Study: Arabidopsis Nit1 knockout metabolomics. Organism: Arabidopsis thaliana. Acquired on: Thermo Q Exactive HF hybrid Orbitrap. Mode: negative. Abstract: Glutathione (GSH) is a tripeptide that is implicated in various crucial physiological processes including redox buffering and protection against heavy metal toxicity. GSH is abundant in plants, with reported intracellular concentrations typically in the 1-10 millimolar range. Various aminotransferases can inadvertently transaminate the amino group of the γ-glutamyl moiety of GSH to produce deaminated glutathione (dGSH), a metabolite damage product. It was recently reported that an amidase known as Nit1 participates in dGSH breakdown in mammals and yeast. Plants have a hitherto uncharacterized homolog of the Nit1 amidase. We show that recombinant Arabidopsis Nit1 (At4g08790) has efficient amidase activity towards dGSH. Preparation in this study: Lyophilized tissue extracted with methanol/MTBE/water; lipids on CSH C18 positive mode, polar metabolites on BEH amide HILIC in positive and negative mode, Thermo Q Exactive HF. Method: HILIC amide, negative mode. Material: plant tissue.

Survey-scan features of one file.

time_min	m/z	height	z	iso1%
1.51	165.0185	4.0e5	1	8
1.51	126.9518	3.7e5	-	-
1.52	137.0234	1.5e6	-	-
1.54	178.0359	4.1e6	1	6
1.55	137.0234	2.2e6	1	9
1.55	173.0812	1.0e6	1	8
1.55	99.0440	8.3e5	1	5
1.55	144.0445	6.3e5	-	-
1.55	143.0340	5.2e5	1	8
1.55	127.0026	3.0e5	1	7
1.56	114.0185	3.7e5	-	-
1.57	145.0497	9.1e5	1	8
1.58	173.0196	8.0e5	1	6
1.58	139.0503	6.7e5	1	6
1.58	210.0083	6.2e5	1	5
1.58	331.0102	2.7e5	-	-
1.59	151.0391	7.5e5	1	9
1.59	195.8104	6.3e5	-	-
1.59	221.0453	5.0e5	1	12
1.59	117.0182	4.0e5	-	-
1.59	127.0026	3.2e5	-	-
1.59	100.0028	3.1e5	-	-
1.59	161.0447	1.1e6	1	7
1.59	197.0217	3.6e5	1	6
1.60	82.9529	3.5e5	-	-
1.61	72.9918	1.4e6	1	2
1.61	164.0201	1.1e6	-	-
1.61	100.0028	9.4e5	1	4
1.61	199.8045	3.7e5	-	-
1.61	172.0244	2.9e5	1	7
1.63	133.0132	4.2e5	-	-
1.63	315.0296	3.0e5	-	-
1.63	184.0609	2.4e6	1	9
1.63	83.0238	1.9e6	1	4
1.63	235.9967	1.1e6	1	9
1.63	226.0034	9.2e5	-	-
1.63	71.0125	8.6e5	-	-
1.63	197.8075	7.9e5	-	-
1.63	82.9529	4.8e5	-	-
1.63	89.0232	3.8e5	-	-
1.64	101.0232	5.6e5	-	-
1.65	186.1130	5.7e5	-	-
1.66	196.0247	1.1e6	1	7
1.66	401.1245	4.2e5	1	21
1.67	180.9229	2.1e6	1	4
1.67	91.0025	1.8e6	-	-
1.67	124.0393	3.9e5	1	8
1.67	184.9181	3.0e5	-	-
1.67	146.9616	2.6e5	-	-
1.67	136.8619	3.4e6	-	-
1.67	103.0389	3.3e6	1	5
1.67	232.7638	2.0e6	-	-
1.67	234.7614	1.4e6	-	-
1.67	98.9056	1.3e6	-	-
1.67	230.7662	1.1e6	-	-
1.67	108.9345	6.2e5	-	-
1.67	223.7980	5.4e5	-	-
1.67	155.8732	5.3e5	-	-
1.67	236.7589	5.1e5	-	-
1.67	138.8591	4.3e5	-	-
1.67	100.9038	4.3e5	-	-
1.67	221.8003	3.7e5	-	-
1.67	123.9010	3.2e5	-	-
1.67	110.9327	3.1e5	-	-
1.67	159.8859	2.8e5	-	-
1.67	189.8369	2.7e5	1	6
1.67	64.9445	2.7e5	-	-
1.67	225.7957	2.7e5	-	-
1.67	157.8712	2.6e5	-	-
1.68	159.0654	1.9e6	1	7
1.68	167.8359	5.7e5	-	-
1.68	73.0282	3.7e5	-	-
1.68	171.8308	3.2e5	-	-
1.69	175.0241	3.2e6	1	6
1.69	169.8332	6.7e5	-	-
1.69	155.0341	4.2e5	1	8
1.70	137.0346	1.1e6	1	6
1.70	294.0470	4.4e5	1	11
1.70	231.0509	2.8e5	1	13
1.71	267.0280	1.2e6	1	10
1.72	116.9274	5.4e5	-	-
1.72	211.9876	4.9e5	-	-
1.72	115.9196	4.8e5	-	-
1.72	165.0298	3.3e5	-	-
1.73	207.0506	1.3e6	1	8
1.73	197.0217	3.2e5	-	-
1.73	288.0550	3.2e5	1	16
1.74	61.9870	3.1e6	-	-
1.76	171.0114	4.4e5	-	-
1.76	61.9871	3.9e6	-	-
1.76	100.9324	2.1e6	-	-
1.76	320.0778	1.2e6	1	19
1.76	260.0566	6.3e5	1	17
1.76	144.9225	6.3e5	-	-
1.76	199.8045	4.4e5	-	-
1.76	356.0546	3.9e5	1	19
1.76	89.0232	3.9e5	-	-
1.77	103.0389	3.7e6	1	5
1.77	197.8074	9.9e5	-	-
1.77	208.9855	5.7e5	-	-
1.77	116.9274	5.5e5	-	-
1.77	383.0736	4.3e5	1	13
1.77	297.1380	3.8e5	-	-
1.77	279.0512	2.7e5	1	11
1.79	127.0026	3.5e5	1	9
1.80	323.1350	8.3e5	1	16
1.80	389.1247	6.5e5	-	-
1.80	111.0440	3.7e5	-	-
1.80	116.9274	5.4e5	-	-
1.80	239.0309	4.2e5	1	12
1.80	313.1067	3.1e5	1	17
1.81	171.0655	3.1e5	1	10
1.83	203.0015	6.6e5	-	-
1.83	112.9869	3.2e5	-	-
1.83	251.9918	2.8e5	-	-
1.84	237.0615	1.8e6	1	9
1.84	142.9976	1.3e6	1	6
1.84	99.0076	6.6e5	1	5
1.84	111.0076	5.0e5	-	-
1.84	159.0113	3.4e5	-	-
1.84	159.0290	1.2e6	1	7
1.84	227.0326	1.2e6	1	8
1.84	162.8382	5.5e5	-	-
1.85	257.8193	4.0e5	-	-
1.86	191.0555	1.1e6	1	8
1.86	110.9569	4.5e5	-	-
1.86	127.0026	4.0e5	-	-
1.86	89.0232	2.9e5	-	-
1.87	195.8104	7.7e5	-	-
1.87	160.8411	5.5e5	-	-
1.87	551.1779	4.1e5	1	29
1.87	121.0284	2.8e5	-	-
1.87	166.0502	2.7e5	-	-
1.88	165.0185	9.5e5	1	10
1.88	255.8223	4.3e5	-	-
1.91	111.0076	4.8e5	-	-
1.91	127.0026	3.6e5	-	-
1.91	141.0183	3.5e5	-	-
1.91	89.0232	3.2e5	-	-
1.91	473.1305	2.8e5	1	18
1.92	183.0059	2.8e6	1	6
1.92	110.9746	2.2e6	-	-
1.92	299.0904	2.9e5	-	-
1.92	789.2633	2.8e5	1	36
1.92	193.0348	3.3e6	1	7
1.92	147.0289	3.3e6	1	5
1.92	243.1237	5.2e5	1	13
1.92	591.1731	4.0e5	1	33
1.93	187.8604	8.0e5	-	-
1.93	189.8575	4.9e5	-	-
1.94	309.1194	1.2e6	1	12
1.94	162.9390	9.3e5	-	-
1.94	415.1978	4.3e5	1	18
1.95	214.8796	1.9e6	1	2
1.95	168.8863	3.0e5	-	-
1.96	146.9650	3.0e6	-	-
1.96	248.9218	4.2e5	1	12
1.96	432.1878	2.8e5	1	18
1.97	132.8668	1.2e6	-	-
1.98	210.0252	1.7e6	1	6
1.98	100.9324	1.1e6	-	-
1.98	294.0470	9.7e5	-	-
1.98	223.8721	3.7e5	-	-
1.99	146.9650	3.9e6	-	-
1.99	364.1154	1.7e6	1	19
1.99	301.1196	8.8e5	1	18
1.99	326.1095	7.9e5	-	-
1.99	221.8744	5.6e5	-	-
1.99	324.0575	4.0e5	-	-
1.99	134.8936	3.8e5	-	-
1.99	338.0370	2.8e5	-	-
2.00	91.0024	1.7e6	-	-
2.00	279.0513	2.8e5	-	-
2.02	852.2588	1.8e6	1	46
2.03	128.0342	1.8e6	-	-
2.03	101.0232	5.0e5	-	-
2.03	209.9487	4.0e5	-	-
2.03	279.0108	3.7e5	-	-
2.03	460.0738	3.0e5	-	-
2.03	165.0397	2.8e5	-	-
2.04	100.9324	9.7e5	-	-
2.05	145.0497	7.5e5	-	-
2.07	463.1464	2.9e6	1	22
2.07	360.0941	6.3e5	-	-
2.07	201.0036	4.0e5	-	-
2.07	100.9324	9.5e5	-	-
2.08	151.0061	4.3e5	-	-
2.08	137.0234	2.9e5	-	-
2.09	432.1877	2.4e6	1	23
2.11	91.0024	1.4e6	-	-
2.11	61.3980	3.8e5	-	-
2.11	62.5835	3.7e5	-	-
2.11	332.0739	3.5e5	-	-
2.12	362.0733	1.1e6	-	-
2.12	62.3976	3.9e5	-	-
2.12	61.5806	3.7e5	-	-
2.12	155.8733	3.3e5	-	-
2.14	415.0999	3.4e6	1	17
2.14	430.1722	1.3e6	1	30
2.14	239.0924	7.3e5	-	-
